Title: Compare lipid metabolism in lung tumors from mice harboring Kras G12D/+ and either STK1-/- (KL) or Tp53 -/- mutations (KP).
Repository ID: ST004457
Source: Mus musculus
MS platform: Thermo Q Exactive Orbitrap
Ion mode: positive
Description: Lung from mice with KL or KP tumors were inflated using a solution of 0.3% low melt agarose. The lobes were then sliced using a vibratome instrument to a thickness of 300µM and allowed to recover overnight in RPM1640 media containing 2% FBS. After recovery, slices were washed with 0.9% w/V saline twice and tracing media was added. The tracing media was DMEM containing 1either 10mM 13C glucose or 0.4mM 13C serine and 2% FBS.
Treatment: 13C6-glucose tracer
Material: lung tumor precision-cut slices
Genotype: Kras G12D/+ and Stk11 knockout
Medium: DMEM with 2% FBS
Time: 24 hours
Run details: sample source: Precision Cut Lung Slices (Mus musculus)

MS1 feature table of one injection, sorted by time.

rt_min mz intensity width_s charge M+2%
14.27 662.676 1.0e6 7 1 86
14.27 782.760 9.1e5 15 - -
14.28 642.658 8.7e5 5 1 -
14.29 902.700 2.2e6 7 1 -
14.29 810.638 1.3e6 7 1 -
14.31 802.632 4.4e6 8 1 -
14.31 932.806 3.4e6 20 - -
14.31 940.738 2.7e6 20 - -
14.31 814.713 1.7e6 5 - -
14.31 1005.849 1.5e6 19 - -
14.31 1030.805 1.1e6 8 1 -
14.32 820.733 3.7e6 6 1 22
14.32 927.743 1.8e6 17 1 -
14.32 931.752 1.1e6 13 - -
14.32 934.813 8.8e5 12 - -
14.33 594.585 1.6e6 5 1 -
14.33 671.574 1.3e6 6 1 -
14.33 882.696 1.0e6 9 1 -
14.34 617.582 9.3e6 6 1 17
14.34 622.537 1.7e6 5 1 -
14.34 911.816 1.3e6 12 1 -
14.34 629.622 1.1e6 6 - -
14.34 592.578 1.1e6 5 - -
14.34 597.545 8.7e5 6 - -
14.35 908.807 8.2e6 21 1 -
14.35 852.684 4.4e6 7 1 -
14.35 930.752 2.2e6 17 - -
14.35 619.527 2.1e6 5 1 -
14.35 596.591 1.4e6 6 1 -
14.35 598.598 1.2e6 5 1 -
14.35 804.638 9.0e5 8 - -
14.35 1006.853 8.8e5 16 - -
14.36 1003.843 3.1e6 24 1 -
14.36 933.810 2.2e6 17 - -
14.36 771.647 1.7e6 11 1 -
14.36 672.592 6.1e6 6 - -
14.37 863.697 2.5e6 9 1 23
14.37 845.726 1.4e6 7 - -
14.37 718.538 1.1e6 12 1 -
14.37 570.585 8.8e5 5 - -
14.38 828.648 4.1e6 8 1 19
14.38 606.618 2.9e6 6 - -
14.38 628.551 2.6e6 6 - -
14.38 790.692 1.8e6 14 1 -
14.38 671.578 1.3e6 3 - -
14.38 565.567 1.2e6 6 - -
14.38 552.574 1.2e6 6 - -
14.38 569.581 1.2e6 6 - -
14.38 562.608 1.1e6 6 - -
14.38 554.581 1.0e6 6 - -
14.38 580.618 8.6e5 5 - -
14.39 549.564 1.6e6 6 - -
14.39 551.571 1.5e6 6 - -
14.39 547.558 1.4e6 5 1 -
14.39 633.570 1.4e6 8 - -
14.39 586.608 1.1e6 5 - -
14.39 568.578 1.1e6 5 - -
14.39 584.601 1.0e6 4 - -
14.39 1225.138 9.9e5 6 1 -
14.40 577.517 9.0e6 6 1 -
14.40 878.700 4.7e6 8 1 -
14.40 540.534 2.4e6 6 1 -
14.40 1319.236 1.8e6 5 - -
14.40 558.545 1.5e6 6 1 -
14.40 567.575 1.3e6 5 - -
14.40 550.568 1.3e6 5 - -
14.40 636.638 1.2e6 5 - -
14.40 758.384 1.2e6 6 1 -
14.40 769.701 1.1e6 12 - -
14.40 564.615 9.2e5 6 - -
14.40 1297.255 8.9e5 5 - -
14.41 693.613 1.4e6 14 1 -
14.41 607.621 1.2e6 6 - -
14.42 866.661 2.6e6 10 1 -
14.42 613.555 1.7e6 6 1 -
14.43 876.647 3.8e6 7 1 18
14.43 601.517 1.8e6 7 1 -
14.43 941.742 1.7e6 20 - -
14.43 596.561 7.7e6 5 1 7
14.43 902.761 8.6e5 18 - -
14.44 845.663 2.4e6 11 1 -
14.44 880.706 9.7e5 7 - -
14.44 860.733 9.5e5 8 - -
14.44 822.675 9.2e5 18 - -
14.45 850.699 3.1e6 9 1 53
14.45 888.782 8.8e5 19 - -
14.46 861.637 1.1e6 10 1 -
14.49 656.634 7.0e6 5 1 13
14.49 641.686 1.3e6 6 - -
14.49 827.749 1.2e6 7 1 -
14.49 675.532 1.1e6 7 1 -
14.49 696.626 1.0e6 6 - -
14.50 854.698 1.9e6 10 1 -
14.50 634.661 1.3e6 5 1 -
14.50 646.611 1.1e6 8 1 -
14.50 638.676 2.7e6 6 1 -
14.50 642.689 2.6e6 6 1 56
14.50 833.769 2.1e6 8 1 105
14.50 829.756 2.0e6 8 1 110
14.50 636.669 1.9e6 6 1 -
14.50 837.783 1.7e6 8 1 81
14.50 841.796 1.2e6 9 1 104
14.50 847.817 1.0e6 7 - -
14.50 650.716 9.7e5 6 1 -
14.51 628.642 8.2e6 6 1 27
14.51 643.597 6.0e6 7 1 14
14.51 821.729 5.5e6 8 1 83
14.51 691.606 4.1e6 7 - -
14.51 839.698 3.4e6 8 - -
14.51 640.682 3.3e6 5 - -
14.51 645.543 2.7e6 6 - -
14.51 825.743 2.0e6 8 1 -
14.51 623.561 1.6e6 7 1 -
14.51 652.722 1.2e6 5 1 83
14.51 940.676 1.1e6 7 1 -
14.51 648.553 9.6e5 5 - -
14.51 646.702 9.4e5 5 - -
14.52 846.292 1.5e6 6 - -
14.52 847.293 1.3e6 5 - -
14.53 608.560 4.6e6 7 1 18
14.54 690.603 7.8e6 6 - -
14.54 673.576 1.8e6 6 1 -
14.54 887.780 1.7e6 20 - -
14.54 646.547 1.2e6 7 - -
14.54 692.609 1.1e6 7 - -
14.55 668.655 8.0e6 6 1 12
14.55 975.811 5.4e6 29 1 -
14.55 919.849 5.4e6 18 1 21
14.55 972.801 4.5e6 29 1 30
14.55 654.567 2.6e6 6 - -
14.55 772.687 2.3e6 17 1 -
14.55 657.576 2.2e6 8 - -
14.55 634.641 2.1e6 8 - -
14.55 956.807 1.9e6 18 - -
14.55 695.558 1.0e6 6 1 -
14.55 848.291 1.0e6 5 1 -
14.56 603.533 5.1e6 6 1 -
14.56 659.583 3.0e6 6 - -
14.56 982.880 2.7e6 37 1 -
14.56 661.590 2.0e6 6 1 -
14.56 565.546 1.6e6 7 - -
14.56 583.557 1.6e6 6 - -
14.56 584.561 1.1e6 8 - -
14.57 1010.911 8.9e5 51 - -
14.57 771.684 5.9e6 20 - -
14.57 673.629 2.2e6 7 - -
14.57 957.810 1.4e6 17 - -
14.57 658.579 1.4e6 8 - -
14.58 582.554 7.2e6 7 - -
14.58 653.549 4.3e6 12 1 -
14.58 944.710 3.2e6 8 1 -
14.58 856.724 1.7e6 6 - -
14.58 666.699 1.6e6 6 1 61
14.58 660.587 1.3e6 7 - -
14.58 566.550 1.0e6 5 - -
14.59 613.555 2.3e6 7 1 -
14.59 716.619 1.4e6 9 1 -
14.59 658.671 1.3e6 6 1 -
14.60 654.658 6.0e6 6 1 56
14.60 672.626 3.8e6 6 - -
14.60 732.596 2.5e6 6 - -
14.60 662.685 1.9e6 6 1 109
14.60 660.678 1.6e6 5 1 -
14.60 838.713 1.1e6 6 1 -
14.60 845.737 1.0e6 10 - -
14.61 828.648 5.2e6 6 1 21
14.61 733.599 4.7e6 6 1 82
14.61 731.592 3.2e6 6 - -
14.61 728.582 2.7e6 6 1 63
14.61 996.801 1.1e6 15 - -
14.61 999.811 1.0e6 18 - -
14.63 629.550 5.7e6 7 1 -
14.64 897.709 5.0e6 17 1 -
14.64 916.677 1.8e6 8 1 -
14.64 878.664 8.6e5 9 - -
14.65 655.566 8.5e6 7 1 -
14.65 677.547 3.6e6 6 1 -
14.65 826.635 1.4e6 11 1 -
14.65 637.555 1.0e6 7 1 -
14.65 658.610 9.7e5 8 1 -
14.68 666.603 2.1e6 15 1 -
14.68 958.821 1.2e6 19 - -
14.70 920.710 6.8e6 12 1 -
14.70 991.758 5.2e6 10 1 -
14.70 876.717 2.9e6 8 - -
14.70 915.820 1.9e6 35 - -
14.70 923.720 1.5e6 9 1 29
14.70 832.679 8.6e5 12 - -
14.70 645.637 9.1e5 5 - -
14.72 990.754 7.8e6 10 - -
14.72 916.738 6.5e6 29 - -
14.72 892.676 2.8e6 9 1 -
14.72 607.566 2.2e6 7 1 -
14.72 589.555 1.4e6 7 1 -
14.72 622.577 1.3e6 15 - -
14.73 877.721 2.2e6 8 1 75
14.74 914.816 2.7e6 37 - -
14.74 625.596 9.0e5 16 - -
14.75 862.734 1.8e6 17 - -
14.76 979.843 5.5e6 32 - -
